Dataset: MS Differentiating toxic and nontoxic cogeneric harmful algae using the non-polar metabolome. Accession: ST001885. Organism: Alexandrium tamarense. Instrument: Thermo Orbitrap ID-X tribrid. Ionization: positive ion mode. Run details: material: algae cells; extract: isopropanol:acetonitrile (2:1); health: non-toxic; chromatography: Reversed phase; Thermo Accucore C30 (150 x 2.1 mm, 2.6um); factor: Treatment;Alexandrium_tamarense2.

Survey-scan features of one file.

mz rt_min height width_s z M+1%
625.425 2.73 4.9e5 4 1 55
666.369 2.74 2.7e6 3 1 36
792.518 2.74 2.3e6 4 1 50
769.574 2.74 1.7e6 3 1 50
741.640 2.74 1.4e6 3 - -
647.428 2.74 6.3e5 6 1 60
788.678 2.74 5.8e5 3 1 61
697.444 2.74 5.7e5 9 - -
642.473 2.74 4.9e5 10 - -
606.509 2.74 4.7e5 3 1 39
649.444 2.74 4.7e5 7 - -
643.293 2.75 4.0e6 2 1 34
708.416 2.75 3.6e6 4 1 43
621.311 2.75 3.5e6 3 1 29
746.596 2.75 2.9e6 3 - -
722.431 2.75 2.7e6 3 1 43
955.539 2.75 2.2e6 2 1 56
739.606 2.75 1.8e6 2 1 39
715.455 2.75 1.5e6 4 1 42
764.606 2.75 1.3e6 3 - -
759.651 2.75 1.2e6 3 - -
402.339 2.75 1.1e6 3 - -
359.316 2.75 9.8e5 4 1 22
777.455 2.75 9.3e5 3 1 39
648.453 2.75 6.2e5 7 - -
610.489 2.75 6.2e5 4 1 49
770.668 2.75 5.7e5 3 1 53
341.305 2.75 4.9e5 4 - -
675.517 2.75 4.9e5 3 - -
772.500 2.76 2.6e6 3 1 52
760.500 2.76 7.6e5 4 1 47
694.466 2.76 7.5e5 3 1 43
376.342 2.76 5.9e5 3 - -
685.486 2.76 5.0e5 5 1 32
710.499 2.77 3.3e6 5 1 39
680.531 2.77 1.1e6 5 - -
1150.795 2.77 1.0e6 3 1 92
259.190 2.77 5.8e5 9 - -
886.537 2.77 4.9e5 5 1 50
1717.049 2.77 4.9e5 3 1 70
673.502 2.77 4.6e5 4 1 39
692.488 2.78 1.2e6 10 1 52
696.484 2.78 1.0e6 3 1 46
767.473 2.78 6.9e5 3 1 41
758.557 2.78 6.7e5 3 1 42
633.509 2.78 5.0e5 3 1 35
1555.921 2.79 2.1e6 3 1 100
605.420 2.79 1.9e6 3 1 41
694.504 2.79 1.6e6 8 1 54
331.227 2.79 1.3e6 3 1 30
1741.050 2.79 1.0e6 3 1 93
810.496 2.79 9.8e5 3 1 47
854.577 2.79 8.7e5 4 1 75
811.511 2.79 5.4e5 3 - -
642.494 2.80 2.0e6 5 1 38
647.450 2.80 1.7e6 6 - -
979.539 2.80 1.2e6 6 1 56
794.557 2.80 8.1e5 3 1 50
928.693 2.80 7.0e5 4 1 47
948.720 2.80 6.8e5 3 1 53
610.468 2.80 5.4e5 7 1 41
728.567 2.80 1.3e6 6 1 56
622.504 2.80 6.6e5 6 1 59
662.499 2.80 5.7e5 7 1 53
680.510 2.80 4.7e5 4 - -
670.525 2.81 1.1e6 4 1 55
806.557 2.81 1.1e6 4 1 51
699.460 2.81 5.0e5 7 1 57
738.531 2.81 4.7e5 8 1 57
656.510 2.82 7.7e5 4 - -
904.693 2.82 6.8e5 3 1 63
722.536 2.82 6.5e5 4 1 49
666.531 2.82 6.0e5 4 1 35
367.336 2.83 1.9e6 3 1 32
636.505 2.83 7.2e5 4 1 38
698.557 2.83 4.9e5 4 - -
884.667 2.84 1.1e6 3 1 57
779.471 2.84 8.2e5 3 1 41
860.667 2.84 6.7e5 4 1 48
764.546 2.84 5.4e5 3 1 48
700.536 2.85 1.4e6 3 1 35
946.640 2.85 6.3e5 4 1 72
909.679 2.85 6.0e5 7 - -
774.516 2.86 3.1e6 4 1 43
736.515 2.86 1.8e6 6 1 43
904.724 2.86 9.0e5 4 1 54
463.378 2.86 7.3e5 3 - -
984.564 2.86 5.3e5 2 - -
706.525 2.86 5.1e5 5 1 62
848.625 2.86 4.8e5 4 - -
902.614 2.86 4.8e5 6 - -
607.436 2.87 2.7e6 4 1 57
813.526 2.87 2.0e6 4 1 70
1004.630 2.87 2.0e6 5 1 61
623.536 2.87 1.7e6 3 1 49
868.651 2.87 1.5e6 4 1 72
710.499 2.87 1.3e6 4 - -
856.593 2.87 9.0e5 4 1 56
769.489 2.87 8.7e5 4 1 59
574.468 2.87 8.7e5 3 1 32
718.525 2.87 8.5e5 3 1 46
338.342 2.87 7.0e5 8 1 34
870.609 2.87 6.0e5 4 - -
1554.997 2.88 4.1e6 3 1 100
866.672 2.88 2.0e6 4 1 72
333.242 2.88 1.6e6 3 1 25
742.477 2.88 9.0e5 4 - -
1750.036 2.88 8.8e5 5 1 115
816.641 2.88 6.9e5 4 1 49
1002.596 2.88 5.6e5 5 1 64
1060.693 2.88 5.5e5 4 1 78
744.541 2.89 3.3e6 3 1 46
712.515 2.89 2.7e6 6 1 44
688.536 2.89 7.3e5 3 1 40
173.448 2.89 7.1e5 6 - -
930.540 2.89 6.4e5 4 1 84
635.467 2.89 5.7e5 4 1 65
812.512 2.89 5.5e5 5 1 37
582.473 2.89 5.2e5 4 - -
824.625 2.89 5.2e5 3 1 50
756.541 2.90 2.1e6 4 1 59
988.599 2.90 1.9e6 3 1 59
983.561 2.90 1.8e6 6 - -
720.520 2.90 1.3e6 5 1 42
784.573 2.90 1.1e6 7 1 40
530.442 2.90 7.6e5 4 1 50
1940.119 2.90 5.8e5 4 1 96
807.445 2.90 5.7e5 4 - -
638.499 2.90 4.8e5 4 1 31
437.483 2.91 3.3e6 4 1 32
840.641 2.91 2.0e6 3 1 59
850.560 2.91 1.3e6 5 1 70
772.615 2.91 6.6e5 3 - -
852.620 2.91 6.5e5 3 1 53
592.478 2.91 6.4e5 4 - -
826.619 2.91 6.3e5 4 1 43
717.470 2.91 4.8e5 8 1 51
696.520 2.92 1.2e6 3 1 47
975.667 2.92 9.4e5 3 - -
612.483 2.92 9.1e5 4 1 42
740.546 2.92 7.7e5 5 1 44
880.651 2.92 4.8e5 4 1 66
436.342 2.92 1.3e6 9 - -
640.515 2.92 5.7e5 4 1 39
1000.599 2.92 5.3e5 3 1 86
724.551 2.92 5.3e5 4 1 62
701.476 2.92 4.9e5 5 1 44
780.493 2.93 8.7e5 3 1 34
772.573 2.93 8.6e5 3 1 42
958.698 2.94 1.5e6 6 1 57
958.558 2.94 1.1e6 3 1 33
875.635 2.94 6.6e5 3 1 41
759.661 2.95 1.1e6 4 1 55
722.536 2.95 8.3e5 7 - -
728.588 2.95 5.4e5 4 1 42
796.615 2.96 3.3e6 4 1 50
414.442 2.96 9.6e5 6 1 33
413.421 2.96 7.4e5 4 1 27
391.366 2.97 1.4e6 3 1 25
871.620 2.97 1.4e6 3 1 52
442.473 2.97 6.5e5 4 - -
684.562 2.97 6.0e5 3 1 32
793.486 2.98 2.9e6 3 1 52
846.609 2.98 1.3e6 4 1 59
767.486 2.98 9.3e5 6 1 56
699.460 2.98 5.5e5 6 - -
624.520 2.99 4.9e5 6 - -
762.531 3.00 2.9e6 6 1 55
790.562 3.00 1.2e6 6 - -
882.609 3.00 4.8e5 4 1 47
574.468 3.01 3.9e6 3 1 37
770.557 3.01 3.3e6 3 1 49
1607.028 3.01 1.9e6 2 1 88
706.719 3.01 1.2e6 4 1 37
1611.983 3.01 9.6e5 3 1 116
419.316 3.01 9.2e5 10 1 24
771.588 3.01 8.6e5 4 1 50
633.452 3.01 7.6e5 4 1 50
838.527 3.01 7.1e5 4 1 40
668.546 3.01 6.2e5 5 - -
1163.881 3.01 6.2e5 2 1 63
884.604 3.01 5.5e5 6 - -
696.577 3.01 5.4e5 6 1 50
464.373 3.01 5.3e5 11 1 26
752.567 3.01 4.9e5 3 1 41
801.553 3.02 3.2e6 3 1 48
829.584 3.02 7.5e5 3 - -
746.536 3.03 1.6e6 5 1 50
662.499 3.03 1.4e6 10 1 40
1007.570 3.03 1.0e6 4 1 49
774.567 3.03 8.8e5 5 1 60
791.565 3.03 5.9e5 7 1 36
508.556 3.03 4.9e5 4 - -
690.531 3.03 8.7e5 4 1 50
824.531 3.03 8.6e5 3 1 44
736.573 3.03 7.8e5 4 - -
770.614 3.03 7.4e5 4 1 45
622.476 3.03 4.8e5 3 - -
828.599 3.04 1.0e6 3 1 56
772.551 3.05 8.3e5 4 1 59
744.520 3.05 8.1e5 4 1 67
621.472 3.05 7.3e5 6 - -
610.525 3.05 7.1e5 3 1 37
1525.095 3.05 5.1e5 3 1 93
683.521 3.05 4.9e5 5 1 53
899.584 3.05 4.8e5 7 1 67
978.615 3.06 3.6e6 3 1 57
802.583 3.06 2.4e6 4 1 43
756.493 3.06 9.5e5 4 1 35
909.679 3.06 8.8e5 4 1 55
457.492 3.06 8.2e5 2 - -
639.483 3.06 6.9e5 4 1 53
749.475 3.06 5.1e5 4 1 45
712.572 3.06 4.9e5 5 1 37
661.465 3.07 4.3e6 4 1 37
742.583 3.07 8.5e5 4 1 44
367.336 3.07 6.2e5 3 - -
589.446 3.07 5.9e5 5 1 33
983.570 3.07 5.1e5 4 1 79
751.491 3.08 6.9e5 10 - -
752.604 3.08 6.1e5 6 1 47
674.536 3.08 5.5e5 10 - -
413.266 3.08 4.7e5 5 - -
338.342 3.09 1.6e6 7 1 32
868.570 3.09 1.4e6 3 1 80
758.557 3.09 1.3e6 4 1 67
1066.652 3.09 9.6e5 4 1 62
651.460 3.09 7.9e5 6 1 39
660.505 3.09 7.0e5 3 - -
675.676 3.09 5.4e5 5 1 64
752.494 3.09 5.4e5 5 - -
793.486 3.10 1.6e6 3 1 45
682.525 3.10 9.9e5 8 1 45
667.455 3.10 7.3e5 7 1 36
646.504 3.10 7.2e5 10 - -
822.609 3.10 6.8e5 4 1 68
882.667 3.10 5.2e5 4 1 53
785.516 3.10 4.9e5 4 - -
796.572 3.10 4.7e5 4 - -
708.562 3.11 3.7e6 4 1 48
724.534 3.11 3.2e6 3 1 54
713.518 3.11 7.2e5 4 1 53
672.520 3.11 5.0e5 5 1 55
840.543 3.12 7.9e5 4 1 71
333.242 3.12 6.0e5 3 - -
887.489 3.12 6.0e5 3 1 43
768.539 3.12 5.3e5 3 1 38
627.462 3.12 4.6e5 4 1 32
1611.059 3.13 2.2e6 3 1 99
1616.015 3.13 1.9e6 3 1 108
698.499 3.13 8.6e5 5 1 63
884.625 3.13 6.0e5 3 1 39
754.562 3.13 5.2e5 4 1 59
670.468 3.14 2.3e6 4 1 40
1439.022 3.14 1.9e6 3 1 88
635.467 3.14 1.1e6 3 1 37
620.489 3.14 6.5e5 7 - -
898.640 3.14 6.1e5 3 1 29
622.525 3.14 5.7e5 3 - -
760.573 3.14 5.3e5 4 - -
826.547 3.15 1.3e6 4 1 57
740.546 3.15 1.2e6 5 1 43
841.579 3.15 8.3e5 7 - -
760.513 3.15 7.4e5 4 1 47
830.614 3.15 6.2e5 3 - -
642.473 3.15 5.6e5 9 1 47
610.447 3.16 2.5e6 4 1 39
686.557 3.16 2.5e6 4 1 40
876.656 3.16 1.7e6 6 1 69
587.410 3.16 1.1e6 3 1 42
433.331 3.16 6.5e5 7 - -
566.499 3.16 4.7e5 3 - -
722.557 3.17 3.8e6 3 1 45
605.420 3.17 1.7e6 3 1 41
730.583 3.17 1.1e6 4 1 46
478.389 3.17 1.0e6 6 - -
843.502 3.17 1.0e6 4 1 50
598.447 3.17 9.2e5 4 1 36
832.594 3.17 8.9e5 6 1 50
331.227 3.17 8.8e5 4 - -
810.540 3.17 8.0e5 4 1 33
616.515 3.17 7.7e5 3 1 37
1231.815 3.17 7.1e5 4 1 77
1386.921 3.17 5.3e5 3 1 72
809.446 3.17 4.7e5 3 1 46
870.588 3.18 1.6e6 4 1 54
787.464 3.18 1.5e6 3 1 40
930.646 3.18 8.1e5 7 1 67
649.458 3.18 7.6e5 4 1 50
906.538 3.18 6.3e5 3 1 68
888.635 3.19 3.6e6 3 1 64
664.536 3.19 2.4e6 3 1 34
812.604 3.19 1.1e6 4 1 51
797.556 3.19 7.8e5 3 1 48
844.630 3.19 5.1e5 6 1 73
818.578 3.20 2.6e6 3 1 44
814.583 3.20 1.2e6 4 1 50
738.515 3.20 8.6e5 6 1 33
638.499 3.20 7.4e5 3 1 35
976.664 3.20 6.3e5 4 1 56
611.467 3.20 6.3e5 4 1 47
670.504 3.20 6.2e5 6 1 39
652.515 3.20 6.1e5 4 1 44
880.651 3.20 4.7e5 3 - -
624.483 3.21 5.6e5 6 1 50
1116.668 3.21 5.3e5 3 1 67
912.698 3.21 5.3e5 3 1 76
954.615 3.22 5.2e5 4 1 67
770.557 3.22 5.0e5 11 - -
1021.592 3.23 1.3e6 5 1 72
728.567 3.24 2.1e6 4 1 37
1044.668 3.24 5.9e5 3 - -
1744.200 3.25 2.5e6 3 1 112
856.558 3.25 8.1e5 3 1 61
962.573 3.25 6.4e5 4 1 63
879.978 3.25 5.2e5 3 - -
865.321 3.25 5.1e5 3 - -
788.604 3.26 2.0e6 3 1 38
173.448 3.26 7.9e5 6 - -
784.557 3.26 7.9e5 4 1 45
838.619 3.26 6.4e5 3 1 77
578.499 3.26 5.1e5 3 - -
904.599 3.26 1.0e6 4 1 73
1644.168 3.27 1.5e6 3 1 83
858.540 3.27 9.0e5 4 1 57
1525.038 3.27 7.0e5 3 1 115
674.520 3.28 2.9e6 3 1 31
810.528 3.28 1.2e6 4 1 51
297.279 3.28 5.7e5 3 - -
368.389 3.29 2.5e6 3 1 26
1544.137 3.29 2.3e6 3 1 96
868.672 3.29 1.2e6 4 1 51
465.514 3.29 1.2e6 7 1 40
653.441 3.29 1.0e6 4 1 37
173.449 3.29 8.9e5 8 - -
522.473 3.29 5.3e5 3 - -
698.499 3.30 3.6e6 5 1 54
1425.006 3.30 3.0e6 4 1 73
754.562 3.30 2.0e6 5 1 42
612.462 3.30 1.7e6 4 1 47
746.557 3.30 1.6e6 3 1 37
620.510 3.30 1.5e6 4 1 30
830.614 3.30 9.0e5 12 - -
710.497 3.30 5.3e5 5 - -
740.546 3.31 4.3e6 5 1 49
845.518 3.31 2.3e6 4 1 54
607.436 3.31 1.9e6 4 1 41
1400.982 3.31 1.2e6 3 1 88
808.524 3.31 9.2e5 3 1 49
589.425 3.32 9.6e5 4 1 61
574.447 3.32 6.5e5 3 - -
726.531 3.32 4.8e5 5 1 69
716.567 3.33 2.6e6 3 1 51
1235.846 3.33 1.1e6 3 1 86
333.242 3.33 8.3e5 4 - -
804.598 3.33 7.8e5 3 1 56
600.462 3.33 6.4e5 4 1 35
447.347 3.34 3.6e6 12 1 28
640.515 3.34 1.3e6 4 1 53
645.392 3.34 8.4e5 3 1 27
535.455 3.34 7.1e5 2 - -
547.472 3.34 6.4e5 3 - -
366.373 3.34 6.3e5 4 - -
736.513 3.35 2.8e6 3 1 37
740.531 3.35 1.4e6 3 1 38
548.467 3.35 1.1e6 4 1 44
668.546 3.35 9.2e5 4 1 37
816.599 3.35 9.0e5 4 - -
636.462 3.35 6.6e5 4 - -
762.531 3.35 5.2e5 5 1 57
719.486 3.35 4.6e5 3 - -
816.562 3.36 2.8e6 3 1 47
821.517 3.36 8.1e5 4 1 54
645.470 3.36 7.5e5 4 1 54
903.667 3.37 4.1e6 4 1 52
492.405 3.37 3.4e6 5 1 31
534.452 3.37 1.9e6 5 1 31
824.646 3.37 1.7e6 4 1 60
469.329 3.37 1.3e6 8 1 30
436.342 3.37 9.0e5 16 - -
712.572 3.37 8.2e5 8 - -
754.619 3.37 6.5e5 6 1 42
590.445 3.37 2.0e6 4 1 36
684.541 3.38 6.6e5 7 - -
814.583 3.38 4.9e5 4 1 48
806.541 3.39 3.7e6 3 1 43
874.619 3.40 4.1e6 4 1 68
865.579 3.40 3.3e6 4 - -
442.473 3.40 3.1e6 5 1 27
815.805 3.40 2.3e6 3 1 63
880.928 3.40 1.1e6 4 1 63
534.473 3.40 5.1e5 3 1 41
624.520 3.40 4.9e5 8 1 43
843.755 3.41 3.3e6 5 1 55
419.397 3.41 3.0e6 4 1 30
441.453 3.41 1.9e6 6 1 26
470.504 3.41 1.6e6 5 1 37
1212.213 3.41 9.4e5 3 1 84
859.539 3.42 1.3e6 4 1 55
787.693 3.42 1.1e6 6 1 43
